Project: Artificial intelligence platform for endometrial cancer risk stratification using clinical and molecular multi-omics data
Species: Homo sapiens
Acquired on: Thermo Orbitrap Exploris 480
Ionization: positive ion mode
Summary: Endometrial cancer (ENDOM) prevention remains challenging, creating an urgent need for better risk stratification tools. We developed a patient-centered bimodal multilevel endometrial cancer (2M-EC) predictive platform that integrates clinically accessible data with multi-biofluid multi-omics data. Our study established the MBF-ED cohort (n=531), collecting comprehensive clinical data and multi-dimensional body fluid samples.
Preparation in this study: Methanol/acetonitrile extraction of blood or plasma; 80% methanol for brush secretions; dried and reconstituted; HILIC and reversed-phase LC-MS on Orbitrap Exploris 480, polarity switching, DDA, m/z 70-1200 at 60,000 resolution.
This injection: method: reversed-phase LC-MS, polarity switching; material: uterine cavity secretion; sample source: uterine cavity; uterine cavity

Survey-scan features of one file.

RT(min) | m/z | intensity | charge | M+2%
3.71 | 360.223 | 1.6e6 | 1 | -
3.71 | 662.859 | 1.3e6 | 2 | -
3.71 | 264.145 | 8.3e5 | - | -
3.71 | 347.168 | 6.6e5 | - | -
3.71 | 381.152 | 6.0e5 | - | -
3.71 | 177.112 | 5.8e5 | - | -
3.71 | 133.086 | 5.5e5 | - | -
3.71 | 593.301 | 5.4e5 | - | -
3.71 | 201.110 | 5.4e5 | - | -
3.71 | 376.701 | 5.1e5 | - | -
3.72 | 449.748 | 1.1e6 | 2 | -
3.72 | 445.139 | 7.8e5 | - | -
3.72 | 282.120 | 7.1e5 | - | -
3.72 | 790.731 | 6.9e5 | 3 | -
3.73 | 534.743 | 8.4e5 | 2 | -
3.73 | 351.700 | 6.1e5 | - | -
3.73 | 156.974 | 5.1e5 | - | -
3.74 | 118.123 | 4.6e6 | - | -
3.74 | 88.112 | 1.7e6 | - | -
3.74 | 529.400 | 1.1e6 | 1 | -
3.74 | 422.240 | 5.9e5 | - | -
3.74 | 262.202 | 5.8e5 | - | -
3.74 | 484.272 | 5.3e5 | - | -
3.75 | 114.091 | 8.9e6 | 1 | -
3.75 | 412.711 | 1.7e6 | 2 | -
3.75 | 265.204 | 1.3e6 | 2 | -
3.75 | 562.318 | 1.2e6 | 3 | -
3.75 | 421.990 | 8.0e5 | - | -
3.75 | 303.142 | 5.5e5 | - | -
3.76 | 70.013 | 2.3e6 | - | -
3.76 | 901.110 | 1.9e6 | 3 | -
3.76 | 686.354 | 9.4e5 | 2 | -
3.76 | 298.186 | 6.7e5 | - | -
3.76 | 451.901 | 5.6e5 | 3 | -
3.76 | 662.333 | 5.5e5 | 3 | -
3.77 | 515.263 | 3.5e6 | 1 | -
3.77 | 146.060 | 3.4e6 | 1 | -
3.77 | 676.335 | 2.1e6 | 2 | -
3.77 | 112.076 | 2.0e6 | - | -
3.77 | 676.084 | 1.7e6 | 2 | -
3.77 | 170.060 | 1.2e6 | - | -
3.77 | 144.081 | 1.1e6 | - | -
3.77 | 428.195 | 1.0e6 | - | -
3.77 | 295.129 | 9.5e5 | - | -
3.77 | 210.053 | 7.4e5 | - | -
3.77 | 118.065 | 7.2e5 | - | -
3.78 | 285.100 | 3.1e6 | 1 | -
3.78 | 331.165 | 2.2e6 | 1 | -
3.78 | 84.081 | 1.9e6 | - | -
3.78 | 570.261 | 1.2e6 | 2 | -
3.78 | 363.163 | 1.1e6 | - | -
3.78 | 358.207 | 7.9e5 | - | -
3.78 | 908.438 | 5.6e5 | 3 | -
3.78 | 385.144 | 5.4e5 | - | -
3.78 | 761.313 | 5.3e5 | - | -
3.79 | 404.249 | 3.0e6 | 1 | -
3.79 | 612.335 | 3.0e6 | 2 | -
3.79 | 409.204 | 2.5e6 | 1 | -
3.79 | 166.086 | 1.2e6 | - | -
3.79 | 344.693 | 7.2e5 | - | -
3.79 | 408.559 | 6.7e5 | 3 | -
3.79 | 341.180 | 5.6e5 | - | -
3.79 | 525.680 | 5.3e5 | - | -
3.79 | 530.796 | 5.2e5 | - | -
3.81 | 118.123 | 4.9e6 | - | -
3.81 | 280.155 | 1.5e6 | - | -
3.81 | 304.067 | 8.5e5 | - | -
3.81 | 402.234 | 5.6e5 | - | -
3.82 | 365.157 | 2.6e6 | 1 | -
3.82 | 380.211 | 6.0e5 | 2 | -
3.83 | 695.359 | 1.4e6 | 2 | -
3.83 | 463.909 | 9.7e5 | 3 | -
3.84 | 315.134 | 9.6e5 | - | -
3.84 | 396.213 | 7.4e5 | - | -
3.84 | 407.882 | 5.7e5 | - | -
3.85 | 712.220 | 1.1e6 | - | -
3.85 | 996.705 | 1.1e6 | - | -
3.85 | 308.171 | 9.0e5 | - | -
3.85 | 996.504 | 8.7e5 | - | -
3.85 | 623.444 | 7.3e5 | - | -
3.85 | 489.057 | 6.8e5 | - | -
3.85 | 712.648 | 5.8e5 | - | -
3.86 | 330.152 | 2.1e6 | 1 | -
3.86 | 362.151 | 1.8e6 | 1 | -
3.86 | 325.197 | 1.1e6 | - | -
3.86 | 830.755 | 9.8e5 | 3 | -
3.86 | 472.221 | 9.5e5 | - | -
3.86 | 996.904 | 9.2e5 | - | -
3.86 | 712.363 | 9.1e5 | - | -
3.86 | 623.320 | 7.6e5 | - | -
3.86 | 712.077 | 6.9e5 | - | -
3.86 | 997.106 | 6.4e5 | - | -
3.86 | 712.506 | 5.9e5 | - | -
3.86 | 830.588 | 5.7e5 | 3 | -
3.86 | 623.569 | 5.1e5 | - | -
3.87 | 175.034 | 4.0e6 | - | -
3.87 | 537.285 | 1.0e6 | 2 | -
3.88 | 448.275 | 3.2e6 | 1 | -
3.88 | 213.110 | 2.9e6 | - | -
3.88 | 453.230 | 1.7e6 | 1 | -
3.88 | 484.746 | 8.7e5 | 2 | -
3.88 | 397.232 | 8.4e5 | 2 | -
3.88 | 269.031 | 5.7e5 | - | -
3.89 | 614.348 | 5.0e6 | 3 | -
3.89 | 461.013 | 2.6e6 | 2 | -
3.89 | 461.263 | 2.3e6 | - | -
3.89 | 402.234 | 9.8e5 | - | -
3.89 | 407.189 | 9.6e5 | - | -
3.89 | 407.716 | 7.1e5 | - | -
3.89 | 429.171 | 5.5e5 | - | -
3.91 | 228.025 | 1.1e6 | - | -
3.91 | 240.121 | 8.2e5 | - | -
3.91 | 279.007 | 7.6e5 | - | -
3.91 | 616.996 | 5.1e5 | 3 | -
3.92 | 371.228 | 8.2e6 | 1 | -
3.92 | 409.184 | 2.0e6 | 1 | -
3.93 | 529.298 | 3.1e6 | 2 | -
3.93 | 638.027 | 3.0e6 | 3 | -
3.93 | 479.023 | 1.8e6 | 2 | -
3.93 | 478.772 | 1.5e6 | - | -
3.93 | 619.020 | 1.3e6 | 3 | -
3.93 | 464.767 | 1.2e6 | - | -
3.94 | 197.129 | 1.1e6 | - | -
3.94 | 516.247 | 9.4e5 | - | -
3.94 | 429.745 | 9.2e5 | 2 | -
3.94 | 464.516 | 8.0e5 | 2 | -
3.94 | 609.275 | 7.4e5 | 2 | -
3.95 | 258.170 | 1.6e6 | - | -
3.95 | 302.196 | 7.9e5 | - | -
3.95 | 202.086 | 7.3e5 | - | -
3.96 | 492.301 | 3.1e6 | 1 | -
3.96 | 570.805 | 2.3e6 | 2 | -
3.96 | 497.256 | 1.4e6 | - | -
3.96 | 457.046 | 1.3e6 | - | -
3.96 | 652.806 | 5.6e5 | - | -
3.97 | 760.403 | 2.3e6 | 3 | -
3.97 | 570.554 | 2.2e6 | 2 | -
3.97 | 456.845 | 2.1e6 | - | -
3.97 | 374.178 | 2.0e6 | - | -
3.97 | 369.223 | 1.9e6 | - | -
3.97 | 456.645 | 1.6e6 | - | -
3.97 | 500.612 | 1.1e6 | - | -
3.97 | 750.415 | 1.0e6 | - | -
3.97 | 352.197 | 8.7e5 | - | -
3.97 | 209.115 | 6.0e5 | - | -
3.97 | 686.355 | 5.8e5 | 2 | -
3.97 | 473.197 | 5.0e5 | - | -
3.98 | 491.751 | 1.8e6 | 2 | -
3.98 | 446.260 | 1.2e6 | - | -
3.98 | 451.215 | 9.9e5 | - | -
3.98 | 520.264 | 9.5e5 | 2 | -
3.98 | 471.220 | 7.7e5 | 2 | -
3.98 | 560.692 | 7.6e5 | - | -
3.98 | 682.353 | 7.4e5 | 2 | -
3.98 | 366.041 | 7.4e5 | - | -
3.98 | 573.757 | 6.9e5 | 2 | -
3.99 | 415.253 | 5.9e6 | 1 | -
3.99 | 112.076 | 5.0e6 | - | -
3.99 | 116.107 | 3.6e6 | - | -
3.99 | 453.209 | 2.5e6 | - | -
3.99 | 700.363 | 2.4e6 | - | -
3.99 | 124.024 | 1.6e6 | - | -
3.99 | 700.112 | 1.5e6 | 2 | -
3.99 | 245.059 | 1.2e6 | - | -
3.99 | 257.100 | 1.0e6 | - | -
3.99 | 700.863 | 9.9e5 | - | -
3.99 | 560.492 | 7.1e5 | - | -
3.99 | 933.481 | 6.3e5 | - | -
3.99 | 586.660 | 5.7e5 | 3 | -
4.01 | 159.033 | 2.1e6 | - | -
4.01 | 732.798 | 1.1e6 | - | -
4.01 | 990.499 | 1.0e6 | - | -
4.01 | 682.603 | 9.8e5 | - | -
4.01 | 641.951 | 9.3e5 | - | -
4.01 | 560.271 | 9.0e5 | - | -
4.01 | 84.045 | 8.9e5 | - | -
4.01 | 177.981 | 6.2e5 | - | -
4.01 | 854.764 | 6.1e5 | - | -
4.01 | 440.497 | 5.4e5 | - | -
4.01 | 557.376 | 5.1e5 | - | -
4.02 | 695.071 | 9.4e6 | - | -
4.02 | 694.928 | 8.0e6 | - | -
4.02 | 694.785 | 7.9e6 | - | -
4.02 | 621.945 | 4.9e6 | - | -
4.02 | 619.192 | 4.3e6 | - | -
4.02 | 733.084 | 3.6e6 | - | -
4.02 | 1001.296 | 3.3e6 | 1 | 18
4.02 | 78.898 | 2.9e6 | - | -
4.02 | 1002.697 | 2.9e6 | - | -
4.02 | 694.642 | 2.6e6 | - | -
4.02 | 855.097 | 2.2e6 | 3 | -
4.02 | 1005.691 | 2.2e6 | 1 | -
4.02 | 78.914 | 2.2e6 | - | -
4.02 | 78.866 | 2.1e6 | - | -
4.02 | 641.700 | 2.0e6 | - | -
4.02 | 1000.895 | 2.0e6 | 1 | 67
4.02 | 1026.317 | 2.0e6 | - | -
4.02 | 1025.916 | 2.0e6 | - | -
4.02 | 1004.489 | 1.9e6 | 1 | -
4.02 | 1001.497 | 1.9e6 | - | -
